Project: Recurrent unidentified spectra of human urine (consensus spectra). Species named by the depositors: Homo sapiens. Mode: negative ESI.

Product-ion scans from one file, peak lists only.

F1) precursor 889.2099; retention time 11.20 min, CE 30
{"mz_values": [222.9918, 389.0034, 168.9810, 224.9711, 284.9923, 265.0025, 210.9917, 327.0029, 393.0501, 225.0073, 497.0610, 286.9716, 237.0075, 194.9968, 212.9710, 196.9761, 238.9868, 321.0288, 259.0282, 170.9602, 230.9817, 395.0292], "intensity_values": [1.00, 0.83, 0.83, 0.39, 0.35, 0.33, 0.28, 0.22, 0.22, 0.20, 0.18, 0.16, 0.15, 0.12, 0.12, 0.11, 0.10, 0.10, 0.10, 0.08, 0.08, 0.08]}

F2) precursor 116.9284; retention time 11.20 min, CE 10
{"mz_values": [116.9283, 73.0293, 99.9256], "intensity_values": [1.00, 0.01, 0.01]}

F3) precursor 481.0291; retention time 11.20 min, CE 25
{"mz_values": [367.0349, 258.9774, 196.9768, 113.0243, 174.9560, 175.0247, 283.0825, 326.9652, 210.9537, 413.0405, 264.9643, 142.9661, 214.9874, 85.0293], "intensity_values": [1.00, 0.58, 0.49, 0.28, 0.18, 0.14, 0.13, 0.11, 0.10, 0.08, 0.07, 0.05, 0.04, 0.04]}

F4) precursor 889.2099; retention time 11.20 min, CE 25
{"mz_values": [389.0034, 497.0610, 222.9918, 393.0501, 327.0030, 284.9924, 168.9811, 265.0025, 224.9711, 210.9918, 225.0074, 395.0292, 381.0500, 286.9716, 321.0289, 345.0133, 237.0076, 328.9824, 605.1181, 272.9922], "intensity_values": [1.00, 0.65, 0.41, 0.34, 0.30, 0.29, 0.26, 0.24, 0.15, 0.10, 0.08, 0.08, 0.07, 0.07, 0.07, 0.06, 0.06, 0.06, 0.05, 0.04]}

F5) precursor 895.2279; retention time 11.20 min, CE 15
{"mz_values": [589.1542, 283.0825], "intensity_values": [1.00, 0.51]}

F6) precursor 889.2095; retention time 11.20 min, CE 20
{"mz_values": [497.0606, 389.0031, 393.0496, 605.1181, 327.0025, 889.2075, 284.9920, 222.9915, 265.0022, 381.0496, 435.0604, 395.0289, 498.0634, 168.9806], "intensity_values": [1.00, 0.52, 0.30, 0.23, 0.16, 0.10, 0.10, 0.09, 0.07, 0.06, 0.06, 0.05, 0.05, 0.05]}

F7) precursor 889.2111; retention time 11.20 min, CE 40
{"mz_values": [168.9819, 222.9926, 224.9718, 210.9926, 194.9976, 196.9769, 225.0082, 212.9718, 170.9611, 237.0082, 259.0292, 184.9769, 238.9876, 140.9869, 200.9717, 250.9876, 198.9561, 226.9874, 182.9976, 230.9824, 265.0033, 156.9818], "intensity_values": [1.00, 0.69, 0.28, 0.26, 0.20, 0.15, 0.14, 0.12, 0.11, 0.11, 0.10, 0.09, 0.09, 0.07, 0.06, 0.06, 0.06, 0.06, 0.06, 0.05, 0.05, 0.05]}

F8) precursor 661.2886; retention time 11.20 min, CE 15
{"mz_values": [283.0826], "intensity_values": [1.00]}

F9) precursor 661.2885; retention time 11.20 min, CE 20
{"mz_values": [283.0825, 113.0243, 175.0248], "intensity_values": [1.00, 0.09, 0.05]}

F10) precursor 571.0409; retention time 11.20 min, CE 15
{"mz_values": [571.0395, 535.0630, 283.0825, 503.0101, 435.0219, 434.8720, 394.9524, 175.0244, 113.0239, 351.0699], "intensity_values": [1.00, 0.16, 0.03, 0.02, 0.02, 0.02, 0.02, 0.02, 0.01, 0.01]}

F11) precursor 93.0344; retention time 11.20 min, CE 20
{"mz_values": [93.0343, 65.0394], "intensity_values": [1.00, 0.01]}

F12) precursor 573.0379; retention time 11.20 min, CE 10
{"mz_values": [573.0369, 283.0818, 194.0454], "intensity_values": [1.00, 0.02, 0.01]}

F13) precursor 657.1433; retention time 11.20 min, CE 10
{"mz_values": [589.1540, 657.1462, 372.9781, 351.0696, 283.0824], "intensity_values": [1.00, 0.21, 0.20, 0.13, 0.13]}

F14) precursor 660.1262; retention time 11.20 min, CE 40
{"mz_values": [218.0137, 376.0355, 244.0294, 272.0245, 168.9819, 260.0244, 222.9926, 274.0403, 286.0401, 274.0037, 212.9719, 194.9976, 113.0243, 210.9925, 224.9721, 314.0349, 288.0193, 300.0194, 196.9769, 225.0086, 162.0558, 170.9612], "intensity_values": [1.00, 0.67, 0.43, 0.40, 0.33, 0.30, 0.19, 0.16, 0.14, 0.11, 0.10, 0.08, 0.08, 0.08, 0.08, 0.07, 0.07, 0.07, 0.06, 0.06, 0.04, 0.04]}

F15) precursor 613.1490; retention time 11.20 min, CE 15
{"mz_values": [484.0897, 483.0821, 283.0824, 613.1468, 178.0179], "intensity_values": [1.00, 0.64, 0.53, 0.14, 0.09]}

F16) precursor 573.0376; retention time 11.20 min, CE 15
{"mz_values": [573.0370, 537.0607, 535.0624, 113.0237, 283.0822, 175.0242], "intensity_values": [1.00, 0.12, 0.06, 0.03, 0.03, 0.02]}

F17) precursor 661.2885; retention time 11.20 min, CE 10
{"mz_values": [283.0825], "intensity_values": [1.00]}

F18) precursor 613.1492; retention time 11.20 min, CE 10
{"mz_values": [484.0898, 613.1485, 483.0819, 283.0828], "intensity_values": [1.00, 0.92, 0.28, 0.25]}

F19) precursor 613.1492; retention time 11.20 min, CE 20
{"mz_values": [283.0826, 483.0822, 484.0899, 178.0180, 113.0243, 175.0247, 116.0175, 307.1403, 354.0396, 200.0000, 422.0890], "intensity_values": [1.00, 0.92, 0.66, 0.40, 0.15, 0.08, 0.08, 0.07, 0.07, 0.05, 0.04]}

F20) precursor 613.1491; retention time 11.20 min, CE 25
{"mz_values": [283.0826, 178.0180, 483.0822, 113.0243, 116.0174, 484.0899, 354.0394, 307.1400, 177.0102, 175.0248, 421.1009, 200.0000, 422.0900], "intensity_values": [1.00, 0.54, 0.48, 0.29, 0.23, 0.21, 0.18, 0.12, 0.12, 0.11, 0.07, 0.05, 0.05]}

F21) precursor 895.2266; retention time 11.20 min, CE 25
{"mz_values": [283.0816, 589.1533, 113.0234, 175.0239], "intensity_values": [1.00, 0.46, 0.23, 0.10]}

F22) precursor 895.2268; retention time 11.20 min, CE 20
{"mz_values": [589.1533, 283.0816, 113.0234, 590.1561, 175.0238], "intensity_values": [1.00, 0.65, 0.08, 0.05, 0.04]}

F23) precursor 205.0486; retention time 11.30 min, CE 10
{"mz_values": [205.0486, 158.9510, 151.0376, 133.0270, 187.0766, 179.0689, 161.0604], "intensity_values": [1.00, 0.04, 0.02, 0.02, 0.01, 0.01, 0.01]}

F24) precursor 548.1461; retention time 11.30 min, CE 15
{"mz_values": [548.1446, 372.1124, 468.1877], "intensity_values": [1.00, 0.60, 0.07]}

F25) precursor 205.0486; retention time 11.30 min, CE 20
{"mz_values": [205.0488, 151.0376, 133.0270, 158.9509, 161.0608, 179.0690, 187.0764], "intensity_values": [1.00, 0.50, 0.46, 0.11, 0.04, 0.04, 0.02]}

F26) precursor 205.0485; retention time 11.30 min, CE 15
{"mz_values": [205.0486, 151.0376, 133.0270, 158.9510, 179.0689, 187.0764, 161.0605, 127.0763, 176.9718], "intensity_values": [1.00, 0.12, 0.12, 0.07, 0.02, 0.01, 0.01, 0.01, 0.01]}

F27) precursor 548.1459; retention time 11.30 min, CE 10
{"mz_values": [548.1445, 372.1124, 503.0096, 345.1095, 394.9520, 481.0280], "intensity_values": [1.00, 0.08, 0.04, 0.01, 0.01, 0.01]}

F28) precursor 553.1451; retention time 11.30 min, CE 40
{"mz_values": [352.1669, 386.1546, 131.0376, 223.0877, 79.9573, 113.0243, 120.0124, 308.1768, 306.1614, 473.1874], "intensity_values": [1.00, 0.19, 0.17, 0.10, 0.07, 0.06, 0.06, 0.05, 0.05, 0.05]}

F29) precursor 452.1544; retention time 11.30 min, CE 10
{"mz_values": [452.1524, 175.0240, 275.1067], "intensity_values": [1.00, 0.01, 0.01]}

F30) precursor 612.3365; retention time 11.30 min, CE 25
{"mz_values": [568.3093, 612.3356, 569.3123, 188.0342, 493.2772, 551.2832, 511.2876, 118.0496, 300.1671], "intensity_values": [1.00, 0.62, 0.23, 0.14, 0.10, 0.08, 0.07, 0.04, 0.04]}
